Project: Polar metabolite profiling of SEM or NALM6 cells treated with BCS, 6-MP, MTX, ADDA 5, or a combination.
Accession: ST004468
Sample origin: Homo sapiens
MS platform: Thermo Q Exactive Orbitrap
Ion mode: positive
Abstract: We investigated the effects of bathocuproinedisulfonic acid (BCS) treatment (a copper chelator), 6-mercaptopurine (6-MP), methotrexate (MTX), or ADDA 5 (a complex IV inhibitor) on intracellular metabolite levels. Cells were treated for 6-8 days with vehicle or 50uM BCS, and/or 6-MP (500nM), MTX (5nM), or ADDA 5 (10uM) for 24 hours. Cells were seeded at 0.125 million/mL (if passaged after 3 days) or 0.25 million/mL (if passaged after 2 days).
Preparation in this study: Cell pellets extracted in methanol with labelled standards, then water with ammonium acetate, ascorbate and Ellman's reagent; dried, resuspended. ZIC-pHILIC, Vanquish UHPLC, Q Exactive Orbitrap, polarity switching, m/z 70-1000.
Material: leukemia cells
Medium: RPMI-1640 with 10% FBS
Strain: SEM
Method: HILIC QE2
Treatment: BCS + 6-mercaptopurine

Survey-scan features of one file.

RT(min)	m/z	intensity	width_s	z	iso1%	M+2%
10.64	171.076	2.2e6	6	-	-	-
10.64	348.055	2.1e6	9	-	-	-
10.64	196.060	1.9e6	6	-	-	-
10.64	288.071	1.9e6	6	1	13	-
10.64	332.061	1.9e6	28	-	-	-
10.64	390.102	1.8e6	6	-	-	-
10.64	185.092	1.8e6	6	-	-	-
10.64	436.108	1.7e6	6	-	-	-
10.64	294.081	1.7e6	31	1	13	-
10.64	132.066	1.7e6	6	-	-	-
10.64	405.113	1.7e6	6	-	-	-
10.64	190.071	1.6e6	6	-	-	-
10.64	167.082	1.5e6	6	-	-	-
10.64	408.113	1.5e6	6	-	-	-
10.69	263.123	4.7e6	12	1	11	-
10.69	390.064	1.8e6	28	-	-	-
10.91	369.054	2.0e6	15	1	13	-
10.93	347.072	3.2e6	15	1	11	3
10.93	321.092	1.8e6	9	1	11	-
10.98	489.085	1.7e6	15	1	20	-
11.03	391.098	4.4e6	15	1	16	8
11.06	261.071	1.8e6	16	1	12	-
11.08	340.087	3.0e6	27	1	11	4
11.16	210.061	1.6e7	12	1	6	1
11.16	366.102	1.6e6	18	1	11	-
11.21	508.003	1.2e7	16	1	12	4
11.21	405.009	3.5e6	15	1	9	-
11.21	226.056	3.1e6	15	1	7	-
11.21	737.993	2.4e6	15	1	31	18
11.23	529.971	3.9e6	19	1	26	16
11.25	165.087	5.8e6	6	-	-	-
11.25	365.082	3.5e6	24	1	12	-
11.25	278.087	2.7e6	6	-	-	-
11.25	296.097	2.4e6	6	-	-	-
11.25	333.093	2.3e6	13	1	12	-
11.25	321.092	2.2e6	6	-	-	-
11.25	257.077	2.2e6	6	-	-	-
11.30	136.062	1.7e6	57	1	6	-
11.38	165.087	7.6e6	6	-	-	-
11.38	278.087	4.3e6	6	1	11	-
11.38	296.097	2.5e6	6	-	-	-
11.38	321.092	2.3e6	6	-	-	-
11.38	231.097	1.8e6	6	-	-	-
11.45	134.045	2.2e7	12	1	4	1
11.45	177.051	2.1e7	12	1	6	1
11.45	199.033	8.3e6	13	1	6	1
11.45	159.040	3.5e6	13	1	5	-
11.45	88.039	2.1e6	13	-	-	-
11.50	247.056	1.9e6	13	1	8	-
11.62	305.097	2.6e6	12	1	12	-
11.62	327.079	2.1e6	12	1	11	-
11.65	190.035	4.0e6	34	1	7	-
11.67	225.072	3.0e6	33	1	8	-
11.67	208.045	2.7e6	33	1	6	-
11.75	162.076	4.9e6	12	-	-	-
11.87	216.050	1.8e6	12	1	8	-
11.90	364.098	8.6e6	10	1	12	-
11.97	247.056	6.3e6	13	1	9	2
11.97	229.045	1.9e6	19	1	8	-
12.00	307.077	4.4e6	12	1	11	2
12.05	366.066	6.9e6	15	1	13	4
12.05	322.076	2.2e6	18	1	11	2
12.10	180.087	2.1e7	21	1	6	1
12.10	162.076	1.8e7	21	-	-	-
12.10	126.055	1.7e6	36	1	7	-
12.27	484.976	4.2e6	15	1	10	3
12.30	364.098	2.0e6	15	1	12	-
12.30	506.945	1.6e6	17	1	24	16
12.35	171.149	2.3e6	14	-	-	-
12.40	307.077	1.7e6	14	1	11	-
12.57	365.031	1.7e6	15	1	11	4
12.57	153.023	1.7e6	15	1	5	4
12.67	171.149	2.3e6	41	-	-	-
12.75	306.093	9.5e6	12	1	10	2
12.75	263.087	4.5e6	12	1	9	1
12.75	380.042	3.0e6	15	1	12	4
12.77	328.075	6.0e6	13	1	10	2
13.25	171.149	2.2e6	6	-	-	-
13.33	363.055	2.9e6	17	1	13	3
13.33	408.113	1.9e6	15	1	17	3
13.33	385.037	1.8e6	17	1	16	4
13.40	171.149	2.3e6	31	-	-	-
14.04	344.058	7.7e6	14	1	11	3
14.04	322.076	7.3e6	14	1	12	2
14.27	155.127	2.8e6	14	-	-	-
14.27	137.103	1.9e6	22	-	-	-
14.58	171.149	2.3e6	48	-	-	-
14.68	171.149	2.3e6	6	-	-	-
14.73	175.119	5.0e7	27	1	7	-
14.83	185.127	2.1e7	26	-	-	-
15.27	171.149	2.2e6	15	-	-	-
15.58	171.149	2.2e6	16	-	-	-
15.81	171.149	2.2e6	20	-	-	-
16.59	171.149	2.2e6	11	-	-	-
16.74	171.149	2.1e6	6	-	-	-
16.90	171.149	2.2e6	19	-	-	-
17.34	171.149	2.2e6	20	-	-	-
17.54	163.071	1.6e6	34	1	6	-
17.70	171.149	2.2e6	20	-	-	-
17.85	165.087	2.6e6	34	1	5	1
